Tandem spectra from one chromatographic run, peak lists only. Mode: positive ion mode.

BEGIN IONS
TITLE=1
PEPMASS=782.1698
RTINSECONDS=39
144.082 100
145.084 10
161.109 11
162.110 3
622.029 17
623.029 2
END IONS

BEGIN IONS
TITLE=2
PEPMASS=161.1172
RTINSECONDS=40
91.054 7
102.046 7
103.052 6
115.053 28
116.059 7
117.068 27
127.054 5
128.058 7
142.067 5
143.073 51
144.080 100
145.083 16
146.058 8
155.061 10
END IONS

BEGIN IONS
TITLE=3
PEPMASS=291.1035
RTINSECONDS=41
111.043 7
119.050 8
123.045 51
124.050 7
133.067 8
137.028 11
139.038 100
140.044 11
147.041 31
161.058 18
165.061 7
179.071 10
189.055 10
207.069 15
END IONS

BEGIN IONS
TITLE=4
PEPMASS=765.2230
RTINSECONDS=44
243.078 4
317.083 5
324.024 4
325.037 4
331.103 10
419.033 4
463.091 11
463.145 100
464.147 27
465.140 4
602.021 4
677.899 4
677.968 7
721.955 6
END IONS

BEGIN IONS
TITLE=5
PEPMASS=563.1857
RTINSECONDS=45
107.049 44
119.050 42
123.043 32
139.039 51
147.045 100
167.035 25
189.057 29
227.073 21
231.066 38
245.081 27
255.068 50
273.076 27
275.058 27
287.055 43
END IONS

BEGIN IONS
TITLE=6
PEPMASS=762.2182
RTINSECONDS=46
303.058 7
317.091 15
321.051 6
331.101 19
419.025 5
463.146 100
502.003 6
602.026 13
631.111 6
633.148 6
649.104 8
677.968 11
678.967 6
721.947 10
END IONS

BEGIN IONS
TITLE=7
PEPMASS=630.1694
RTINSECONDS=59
177.006 10
203.024 10
219.014 14
237.028 17
303.051 100
304.055 27
324.027 10
325.027 16
331.100 79
377.020 29
395.031 28
419.022 15
485.040 11
503.056 13
END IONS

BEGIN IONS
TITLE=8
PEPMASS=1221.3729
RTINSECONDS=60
303.050 100
304.055 15
465.102 12
466.108 2
END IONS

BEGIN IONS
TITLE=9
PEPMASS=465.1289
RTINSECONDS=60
86.098 3
124.077 3
147.045 3
165.022 3
165.998 3
282.883 2
293.193 3
298.127 2
303.051 100
304.052 23
305.045 4
342.010 3
377.026 3
395.033 16
END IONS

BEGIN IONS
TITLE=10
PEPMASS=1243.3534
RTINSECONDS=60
303.050 18
304.056 3
331.098 3
633.141 100
634.146 30
635.149 7
649.108 2
END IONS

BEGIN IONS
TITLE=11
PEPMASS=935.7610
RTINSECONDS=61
85.028 6
129.053 13
219.021 8
303.049 100
304.052 26
347.063 7
419.042 6
485.049 7
630.141 9
630.637 7
631.094 19
632.105 10
649.101 41
650.115 13
END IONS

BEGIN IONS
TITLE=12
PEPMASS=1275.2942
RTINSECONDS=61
303.049 10
503.027 8
517.031 10
518.018 7
519.026 100
520.031 22
521.033 14
633.144 24
658.004 100
659.005 42
660.023 8
665.080 41
666.084 17
667.077 8
END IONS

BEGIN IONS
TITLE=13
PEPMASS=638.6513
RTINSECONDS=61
303.051 100
304.056 16
333.106 5
377.022 12
388.963 5
391.974 5
392.994 7
395.028 13
416.993 6
431.008 7
452.991 6
519.016 6
602.029 20
622.024 28
END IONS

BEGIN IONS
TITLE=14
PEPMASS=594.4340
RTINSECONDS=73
112.074 7
133.097 8
147.119 16
149.097 11
161.125 11
255.212 67
256.215 7
273.225 18
435.277 36
436.269 11
436.303 7
576.389 100
577.394 36
578.388 10
END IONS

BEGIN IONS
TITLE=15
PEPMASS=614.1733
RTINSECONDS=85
219.014 20
237.035 13
287.058 67
288.063 18
303.051 20
308.027 23
309.037 22
331.102 100
335.167 15
361.022 28
379.036 15
380.032 10
403.034 13
471.083 10
END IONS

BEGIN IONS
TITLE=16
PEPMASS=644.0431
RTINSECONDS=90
292.937 6
334.150 6
339.229 9
455.988 10
477.976 6
518.008 7
538.002 6
582.015 8
602.025 100
603.028 6
618.986 7
622.037 8
637.949 9
END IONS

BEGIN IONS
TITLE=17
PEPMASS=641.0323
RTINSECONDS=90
187.115 5
335.166 7
338.203 5
517.992 5
540.007 8
562.017 8
582.017 10
601.954 9
602.022 100
603.034 7
619.954 10
622.020 5
637.978 7
END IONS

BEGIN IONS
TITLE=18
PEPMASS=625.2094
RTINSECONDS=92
317.067 2
331.956 2
393.971 4
413.977 3
415.974 3
455.989 4
475.995 4
477.990 7
540.006 16
541.010 4
558.017 6
622.029 100
623.032 34
END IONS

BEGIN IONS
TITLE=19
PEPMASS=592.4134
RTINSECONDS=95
84.080 5
112.079 10
121.104 4
135.118 5
149.057 6
177.051 5
253.196 8
255.219 5
287.056 5
574.375 100
575.379 44
576.391 61
577.394 15
589.297 4
END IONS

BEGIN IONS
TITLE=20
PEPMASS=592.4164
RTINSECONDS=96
112.076 11
124.110 2
140.105 2
159.116 2
161.132 3
253.195 8
255.220 4
271.207 3
287.053 5
435.267 3
574.377 33
575.378 14
576.390 100
577.395 26
END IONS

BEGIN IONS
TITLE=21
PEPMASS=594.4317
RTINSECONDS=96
112.076 12
124.109 3
147.118 3
253.196 5
255.210 5
574.375 10
575.377 5
576.390 100
577.393 41
578.395 8
END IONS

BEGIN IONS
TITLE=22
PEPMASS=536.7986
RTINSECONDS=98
84.082 3
112.075 23
145.050 3
161.133 4
255.213 4
414.337 17
415.341 7
456.199 4
457.210 3
479.138 4
527.765 100
528.266 53
528.768 15
529.272 6
END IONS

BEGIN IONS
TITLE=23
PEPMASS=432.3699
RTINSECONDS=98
112.076 17
124.110 2
142.121 3
161.134 6
255.213 6
273.220 5
412.320 4
414.271 3
414.337 100
415.340 28
416.339 3
END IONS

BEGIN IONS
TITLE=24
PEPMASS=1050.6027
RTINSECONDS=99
253.199 2
576.398 4
1030.517 5
1031.525 3
1032.532 100
1033.540 56
1034.536 17
1035.541 6
1048.515 2
END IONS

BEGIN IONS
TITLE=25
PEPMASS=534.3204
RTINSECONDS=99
97.028 9
112.076 38
145.050 9
161.135 7
163.058 7
253.194 6
255.213 6
414.338 39
415.338 12
457.206 6
479.139 7
527.763 100
528.266 44
528.765 9
END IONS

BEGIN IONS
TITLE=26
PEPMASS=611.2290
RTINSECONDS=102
85.031 5
110.068 5
112.056 4
153.019 9
177.031 4
177.050 7
195.031 8
203.033 6
303.056 12
303.090 100
304.093 14
316.087 4
398.971 4
558.013 5
END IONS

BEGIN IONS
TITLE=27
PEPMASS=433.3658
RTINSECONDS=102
112.075 12
124.110 4
142.127 3
153.017 4
159.118 3
161.133 7
231.068 8
255.216 7
273.080 9
273.220 5
274.076 2
414.338 100
415.339 36
416.341 5
END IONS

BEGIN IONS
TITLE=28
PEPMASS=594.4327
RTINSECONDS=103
112.076 9
255.211 13
256.214 3
435.272 5
576.388 100
577.393 38
578.394 8
END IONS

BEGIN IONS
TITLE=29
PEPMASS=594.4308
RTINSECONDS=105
147.116 3
149.097 2
161.132 8
163.111 2
255.212 40
256.216 7
273.222 6
435.275 20
436.278 5
547.361 4
576.389 100
577.393 35
578.392 7
END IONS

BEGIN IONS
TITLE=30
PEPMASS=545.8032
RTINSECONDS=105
127.039 18
145.049 24
145.105 15
161.134 100
255.212 55
256.212 14
273.219 28
414.339 35
432.347 17
457.207 91
457.706 30
479.140 14
527.765 50
528.267 21
END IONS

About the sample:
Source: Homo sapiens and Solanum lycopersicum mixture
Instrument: maXis
Study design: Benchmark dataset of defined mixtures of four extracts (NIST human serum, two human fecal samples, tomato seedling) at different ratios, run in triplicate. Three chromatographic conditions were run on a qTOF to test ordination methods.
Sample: serum percent: 0; material: mixture of human serum (NIST SRM 1950), human fecal extracts and tomato seedling extract; extract: 70/30 methanol/water, SPE Oasis HLB
Study: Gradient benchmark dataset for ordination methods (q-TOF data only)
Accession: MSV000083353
